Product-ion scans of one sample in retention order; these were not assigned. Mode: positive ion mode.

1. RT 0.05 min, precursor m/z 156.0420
Ion m/z,int
156.0421,999
113.9640,747
72.9379,539
131.9744,489
74.0971,191
90.9482,182
115.9643,181
130.0629,102
133.9753,58
132.9764,51
108.9586,48
114.9669,48
73.9380,36

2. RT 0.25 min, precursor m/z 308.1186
Ion m/z,int
140.0682,999
191.0402,276
134.0190,271
191.0766,231
74.0972,40

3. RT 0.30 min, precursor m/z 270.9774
Ion m/z,int
214.0064,999
135.0030,465
80.9485,278
96.9224,226
212.9749,148
62.9825,84
234.9821,50
211.9969,41
212.9994,41

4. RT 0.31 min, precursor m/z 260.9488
Ion m/z,int
135.0030,999
82.9455,723
80.9485,390
143.0316,161
203.0153,141
140.0321,84
200.9751,43
87.9776,43
140.9035,40

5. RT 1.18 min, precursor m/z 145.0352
Ion m/z,int
122.0194,999
84.9603,107
118.0654,85
97.0081,84
145.0354,40

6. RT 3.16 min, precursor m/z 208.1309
Ion m/z,int
208.1310,999
149.0600,242
84.9605,179
203.9380,130
143.9972,108
196.1063,97
184.9676,89
143.9750,70
55.0124,62
50.9239,52

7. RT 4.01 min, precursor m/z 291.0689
Ion m/z,int
211.1118,999
193.1018,148
291.0692,121
156.8914,77

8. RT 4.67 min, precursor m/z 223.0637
Ion m/z,int
219.0908,999
223.0636,852
199.9968,450
56.9656,427
176.9806,246
119.0493,212
180.2336,210
120.1445,188
57.0542,149

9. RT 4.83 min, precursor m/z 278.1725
Ion m/z,int
278.1725,999
80.9484,161
81.0704,93
219.0567,67
149.0243,65
67.0549,61

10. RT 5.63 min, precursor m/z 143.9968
Ion m/z,int
122.0194,999
84.9603,602
121.9663,440
79.0185,380
88.0237,312
102.9705,128
120.9809,80
97.0078,75
56.9655,71
62.9297,66
120.0236,61
120.9652,50

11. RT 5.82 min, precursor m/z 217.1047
Ion m/z,int
217.1044,999
80.9483,118
157.0257,117

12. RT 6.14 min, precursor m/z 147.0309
Ion m/z,int
124.0151,999
123.9645,583
142.0256,149
64.9281,110
122.0197,99
130.0290,72
105.9541,69
147.0308,67
97.0081,55

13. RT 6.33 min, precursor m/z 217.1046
Ion m/z,int
217.1044,999
80.9486,164
157.0263,87
166.0924,59
54.9406,53

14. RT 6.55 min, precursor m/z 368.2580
Ion m/z,int
368.2599,999
209.1396,58
95.0089,50
52.0478,40

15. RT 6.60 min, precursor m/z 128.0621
Ion m/z,int
128.0622,999
85.0074,233
118.9678,223
82.0658,185
59.9311,153
83.0864,133
86.9564,132
55.0550,121
110.0603,105
74.9849,79
69.0343,75
85.0519,66
59.0612,66

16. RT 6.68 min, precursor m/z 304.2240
Ion m/z,int
304.2249,999
90.9772,145
91.0549,98
264.0979,81
184.8561,75
286.2256,66
264.2729,63
61.9999,60
238.2858,59
265.2663,59
173.8258,58
52.9067,45

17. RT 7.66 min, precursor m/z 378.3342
Ion m/z,int
378.3346,999
302.2455,128
307.8456,64
57.0241,49

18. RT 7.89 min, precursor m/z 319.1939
Ion m/z,int
319.1942,999
56.9655,194
276.9016,58
101.0925,46

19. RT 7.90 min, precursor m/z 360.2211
Ion m/z,int
337.2046,999
319.1943,705
338.2090,128
341.2134,62
320.1993,55
342.7288,45
205.1128,40

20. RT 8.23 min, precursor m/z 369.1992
Ion m/z,int
301.2112,999
90.9773,164
302.2148,114
199.9200,58

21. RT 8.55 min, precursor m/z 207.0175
Ion m/z,int
115.9643,999
133.9747,425
184.0014,162
165.1137,112
165.9912,83
156.9904,76
80.9484,67
116.9723,48
148.0874,44

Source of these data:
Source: Rattus norvegicus
Mass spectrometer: Q Exactive
Preparation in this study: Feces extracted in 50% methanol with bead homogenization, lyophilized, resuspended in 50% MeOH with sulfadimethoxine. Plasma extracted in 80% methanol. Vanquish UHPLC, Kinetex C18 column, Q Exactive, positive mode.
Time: time point 4
Latitude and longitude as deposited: 42.06 N, 87.67 W
Material: blood plasma
Strain: Sprague Dawley
Method: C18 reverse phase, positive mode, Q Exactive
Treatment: control diet
Extract: methanol-water methanol-water (4:1)
Sleep: sleep deprivation
Study: ONR Primary - Stool and Plasma
Keywords: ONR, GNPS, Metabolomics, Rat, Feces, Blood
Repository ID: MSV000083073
